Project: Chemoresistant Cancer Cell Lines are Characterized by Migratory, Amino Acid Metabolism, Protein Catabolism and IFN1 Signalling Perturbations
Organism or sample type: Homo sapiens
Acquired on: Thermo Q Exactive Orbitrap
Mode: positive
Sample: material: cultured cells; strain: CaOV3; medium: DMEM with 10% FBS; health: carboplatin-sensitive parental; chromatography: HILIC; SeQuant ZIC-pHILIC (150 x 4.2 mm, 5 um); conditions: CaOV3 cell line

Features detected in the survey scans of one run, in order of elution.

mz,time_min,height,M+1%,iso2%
192.8877,27.02,1.8e6,-,-
194.8859,27.02,1.7e6,-,-
123.9645,27.02,1.6e6,-,-
156.0770,27.02,1.3e6,-,-
417.7749,27.02,1.1e6,-,-
212.0788,27.02,1.0e6,-,-
500.7134,27.02,1.0e6,-,-
168.0655,27.02,9.5e5,-,-
219.8993,27.04,2.8e6,-,-
593.6422,27.04,9.5e5,-,-
310.8302,27.05,1.3e6,-,-
313.9834,27.07,3.7e6,-,-
349.2648,27.07,2.9e6,53,-
176.9617,27.07,1.2e6,-,-
391.9606,27.07,1.2e6,28,-
308.8321,27.07,1.0e6,-,-
312.9869,27.07,9.9e5,-,-
149.0234,27.16,1.7e6,-,-
279.1590,27.17,4.1e6,21,-
316.2846,27.17,2.1e6,-,-
163.0755,27.17,1.7e6,-,-
329.0054,27.17,1.5e6,-,-
304.2481,27.17,1.2e6,-,-
340.3024,27.20,1.5e6,-,-
360.1805,27.20,1.4e6,-,-
277.1994,27.24,1.7e6,-,-
119.0397,27.24,1.2e6,-,-
506.7082,27.24,9.8e5,-,-
341.7639,27.27,4.6e6,-,-
504.7095,27.27,2.0e6,-,-
327.0083,27.27,1.5e6,-,-
679.5560,27.28,1.8e6,-,-
679.6308,27.28,1.0e6,-,-
453.2403,27.30,1.8e6,-,-
227.1388,27.30,1.3e6,-,-
340.1926,27.30,1.2e6,-,-
277.2296,27.31,9.5e5,-,-
222.1855,27.34,1.5e6,-,-
215.1755,27.34,1.4e6,-,-
278.2118,27.34,1.3e6,-,-
158.1541,27.36,2.5e6,-,-
383.2175,27.37,3.3e6,-,-
239.1278,27.37,2.8e6,-,-
393.3113,27.37,2.1e6,35,-
209.1648,27.39,2.2e6,-,-
232.1907,27.39,2.2e6,-,-
499.4050,27.39,1.7e6,-,-
143.0397,27.39,1.7e6,-,-
113.3347,27.40,2.2e6,-,-
227.1990,27.40,2.1e6,-,-
260.2221,27.40,1.5e6,-,-
222.1490,27.40,1.1e6,-,-
453.4487,27.43,1.5e6,-,-
266.2328,27.45,9.8e5,-,-
100.1125,27.46,1.8e6,-,-
331.2020,27.46,1.1e6,-,-
400.2443,27.49,4.0e6,-,-
473.3787,27.49,1.3e6,-,-
498.4017,27.51,5.1e6,-,-
682.5200,27.51,3.8e6,-,-
461.8574,27.51,1.8e6,-,-
462.8518,27.51,1.5e6,-,-
699.5456,27.51,1.1e6,-,-
724.5690,27.52,2.4e6,-,-
249.2061,27.52,1.1e6,-,-
703.4984,27.55,1.1e6,-,-
453.5982,27.55,1.0e6,-,-
401.2474,27.57,9.9e5,-,-
475.3258,27.58,5.1e6,31,-
272.2333,27.60,3.9e6,-,-
462.3511,27.60,2.3e6,-,-
725.5719,27.60,1.4e6,-,-
122.0965,27.60,1.1e6,-,-
340.2168,27.72,1.9e6,-,-
331.2542,27.74,1.6e6,52,-
276.7278,27.75,2.2e6,-,-
351.7519,27.75,1.7e6,-,-
340.3025,27.77,1.6e6,-,-
114.0915,27.77,1.1e6,-,-
227.6771,27.78,1.3e6,-,-
351.2503,27.80,4.3e6,-,-
113.0711,27.84,1.2e6,-,-
373.2333,27.93,2.4e6,-,-
502.7114,27.98,2.9e6,18,88
500.7135,27.98,1.4e6,-,-
506.7082,28.01,1.1e6,-,-
112.0871,28.10,3.5e6,-,-
156.0767,28.10,1.0e6,-,-
144.9600,28.15,2.5e6,-,-
95.0605,28.15,1.1e6,-,-
145.0010,28.22,2.8e6,-,-
171.1130,28.22,2.1e6,-,-
147.0763,28.26,1.0e6,-,-
145.0044,28.29,4.0e6,-,-
144.9626,28.30,4.1e6,-,-
305.9663,28.32,9.4e5,-,-
147.0038,28.33,1.6e6,-,-
215.0355,28.36,3.0e6,-,-
144.9579,28.36,2.9e6,-,-
146.9570,28.36,1.4e6,-,-
234.0771,28.41,2.5e6,-,-
303.9680,28.42,1.0e6,-,-
145.0013,28.45,5.1e6,-,-
147.0000,28.45,2.4e6,-,-
145.0081,28.45,1.4e6,-,-
217.0335,28.47,1.3e6,-,-
145.0046,28.57,4.0e6,-,-
128.9534,28.57,9.6e5,-,-
145.0146,28.59,1.0e6,-,-
291.0955,28.62,1.3e6,-,-
315.8456,28.62,9.7e5,-,-
330.1237,28.64,6.1e6,18,-
145.0325,28.64,1.9e6,-,-
144.9625,28.67,4.3e6,-,-
146.9356,28.71,1.6e6,-,-
475.3260,28.76,2.3e6,40,-
146.9737,28.76,2.0e6,-,-
147.0001,28.77,3.4e6,-,-
145.0255,28.85,3.6e6,-,-
144.9534,28.85,1.2e6,-,-
106.9570,28.85,1.1e6,-,-
333.8112,28.86,4.3e6,-,-
224.9144,28.86,2.3e6,-,-
147.0282,28.86,2.0e6,-,-
515.2660,28.86,9.5e5,-,-
246.8764,28.88,4.1e6,-,-
133.9597,28.88,1.0e6,-,-
123.9645,28.92,6.3e6,-,-
210.8986,28.92,2.6e6,-,-
146.9323,28.92,1.9e6,-,-
331.8133,28.94,2.9e6,-,-
226.9127,28.94,2.4e6,-,-
289.0970,28.94,2.3e6,-,-
212.8973,28.94,1.6e6,-,-
315.8453,28.94,9.8e5,-,-
242.8806,28.96,6.6e6,-,-
147.9775,28.96,5.0e6,-,-
332.1219,28.96,3.3e6,-,-
322.8277,28.97,1.1e6,-,-
144.9662,29.00,5.6e6,-,-
147.0258,29.00,2.1e6,-,-
145.0289,29.03,4.2e6,-,-
238.9147,29.03,2.5e6,-,-
145.0082,29.05,2.5e6,-,-
144.1035,29.05,1.4e6,-,-
131.9616,29.06,2.3e6,-,-
145.8687,29.06,1.3e6,-,-
151.0323,29.08,1.3e6,-,-
315.8456,29.08,1.1e6,-,-
419.0565,29.11,1.5e6,-,-
146.9611,29.12,4.8e6,-,-
147.0025,29.14,4.4e6,-,-
426.7402,29.20,1.1e6,-,-
242.7921,29.23,1.1e6,-,-
146.9354,29.24,1.6e6,-,-
421.0548,29.24,1.6e6,-,-
145.0311,29.26,3.4e6,-,-
214.0907,29.27,1.1e6,-,-
335.8092,29.29,3.1e6,-,-
129.9582,29.29,1.3e6,-,-
701.4936,29.29,9.3e5,-,-
146.9962,29.32,3.7e6,-,-
144.9340,29.32,3.3e6,-,-
233.8760,29.32,9.9e5,-,-
145.0048,29.34,6.3e6,-,-
144.9561,29.34,1.9e6,-,-
145.0095,29.35,1.3e6,-,-
145.0007,29.44,4.4e6,-,-
420.7462,29.49,1.8e6,-,-
144.9571,29.50,1.5e6,-,-
422.7441,29.52,2.7e6,-,-
146.9738,29.52,1.5e6,-,-
424.7421,29.53,2.5e6,-,-
145.0048,29.56,4.1e6,-,-
233.9393,29.56,1.2e6,-,-
144.9667,29.61,4.6e6,-,-
146.9642,29.61,2.0e6,-,-
144.9393,29.67,2.2e6,-,-
144.9602,29.70,5.0e6,-,-
145.0265,29.70,3.1e6,-,-
146.9580,29.70,2.0e6,-,-
145.0009,29.71,6.1e6,-,-
146.9994,29.71,2.5e6,-,-
145.0059,29.74,2.8e6,-,-
146.9917,29.76,5.6e6,-,-
233.9242,29.81,1.2e6,-,-
144.9666,29.82,4.4e6,-,-
146.9641,29.82,1.9e6,-,-
513.6755,29.85,1.2e6,-,-
511.6777,29.87,1.4e6,-,-
144.9596,29.88,4.0e6,-,-
146.9574,29.88,1.7e6,-,-
145.0079,29.88,1.4e6,-,-
147.0297,29.94,9.9e5,-,-
146.9612,30.00,2.0e6,-,-
147.0034,30.00,1.6e6,-,-
144.9575,30.02,1.3e6,-,-
235.9378,30.05,1.1e6,-,-
144.9637,30.09,3.3e6,-,-
145.0020,30.23,5.5e6,-,-
